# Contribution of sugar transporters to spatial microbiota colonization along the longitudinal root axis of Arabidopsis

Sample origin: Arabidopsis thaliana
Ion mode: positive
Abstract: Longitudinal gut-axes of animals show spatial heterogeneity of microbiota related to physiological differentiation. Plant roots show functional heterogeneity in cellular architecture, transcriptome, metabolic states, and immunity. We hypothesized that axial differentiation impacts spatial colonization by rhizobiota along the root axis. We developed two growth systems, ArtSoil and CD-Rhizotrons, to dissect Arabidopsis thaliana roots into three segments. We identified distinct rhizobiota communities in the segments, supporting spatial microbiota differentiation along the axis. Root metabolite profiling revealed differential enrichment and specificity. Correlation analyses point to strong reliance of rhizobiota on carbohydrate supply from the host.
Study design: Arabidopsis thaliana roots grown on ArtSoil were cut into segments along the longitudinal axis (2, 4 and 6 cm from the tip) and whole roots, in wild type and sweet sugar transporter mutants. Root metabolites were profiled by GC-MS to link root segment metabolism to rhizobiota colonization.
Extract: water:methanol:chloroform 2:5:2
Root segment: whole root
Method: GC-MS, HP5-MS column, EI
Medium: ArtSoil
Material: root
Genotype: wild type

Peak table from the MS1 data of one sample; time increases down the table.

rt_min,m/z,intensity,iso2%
15.43,117.037,1.6e4,-
15.43,103.057,1.5e4,-
15.43,277.147,1.5e4,-
15.43,435.184,1.4e4,21
15.43,331.158,1.4e4,-
15.43,191.091,1.2e4,-
15.43,143.053,1.0e4,-
15.43,229.108,9.9e3,-
15.43,133.047,9.2e3,-
15.43,206.108,8.3e3,-
15.43,345.138,8.0e3,22
15.43,133.014,7.6e3,-
15.43,291.127,5.6e3,-
15.43,130.055,5.5e3,-
15.43,89.042,5.4e3,-
15.43,278.147,4.6e3,-
15.43,405.177,4.0e3,-
15.43,406.184,3.8e3,-
15.43,220.100,3.6e3,-
15.43,169.069,3.5e3,-
15.43,207.102,4.7e3,-
15.43,423.190,3.7e3,-
15.45,297.134,1.9e4,-
15.46,341.021,4.1e3,-
15.46,267.003,3.6e3,-
15.47,295.105,2.3e4,-
15.47,281.053,1.8e4,19
15.47,207.035,1.7e4,16
15.47,369.124,1.2e4,25
15.47,355.073,6.6e3,22
15.47,140.033,5.7e3,-
15.47,246.115,5.5e3,-
15.47,290.105,3.9e3,-
15.47,322.129,3.7e3,-
15.50,78.025,5.2e3,-
15.51,72.039,2.3e4,-
15.51,257.194,2.1e4,-
15.51,159.084,1.9e4,-
15.51,85.048,1.6e4,-
15.51,109.101,1.3e4,-
15.51,99.065,1.1e4,-
15.51,84.058,1.1e4,-
15.51,283.210,9.3e3,-
15.51,83.049,8.7e3,-
15.51,107.086,6.7e3,-
15.51,78.027,5.4e3,-
15.51,134.063,5.4e3,-
15.51,154.135,5.2e3,-
15.51,216.149,4.3e3,-
15.51,85.099,4.1e3,-
15.51,139.112,3.8e3,-
15.51,95.086,3.6e4,-
15.51,81.070,3.4e4,-
15.51,67.054,3.2e4,-
15.51,133.066,3.2e4,-
15.51,61.011,3.1e4,-
15.51,98.073,2.9e4,-
15.51,243.177,2.8e4,-
15.51,116.030,2.8e4,-
15.51,269.195,2.7e4,-
15.51,171.084,2.6e4,-
15.51,83.085,2.6e4,-
15.51,77.024,2.5e4,-
15.51,269.264,2.2e4,-
15.51,229.163,2.2e4,-
15.51,187.115,2.1e4,-
15.51,111.081,1.9e4,-
15.51,97.100,1.6e4,-
15.51,227.147,1.6e4,-
15.51,271.209,1.5e4,-
15.51,97.065,1.4e4,-
15.51,69.032,1.4e4,-
15.51,215.147,1.3e4,-
15.51,84.057,1.2e4,-
15.51,213.132,1.2e4,-
15.51,93.070,1.1e4,-
15.51,299.242,1.1e4,9
15.51,241.163,1.1e4,-
15.51,157.069,1.1e4,-
15.51,89.042,1.1e4,-
15.51,173.100,1.0e4,-
15.51,199.116,9.3e3,-
15.51,112.088,9.1e3,-
15.51,195.175,9.0e3,-
15.51,105.037,8.9e3,-
15.51,121.102,6.8e3,-
15.51,255.179,6.7e3,-
15.51,188.120,6.7e3,-
15.51,91.055,6.0e3,-
15.51,312.250,5.9e3,-
15.51,71.085,5.8e3,-
15.51,172.092,5.7e3,-
15.51,86.054,5.6e3,-
15.51,135.117,5.3e3,-
15.51,101.007,4.8e3,-
15.51,123.117,4.5e3,-
15.51,153.128,4.4e3,-
15.51,127.095,4.4e3,-
15.51,115.021,4.4e3,-
15.51,68.060,4.2e3,-
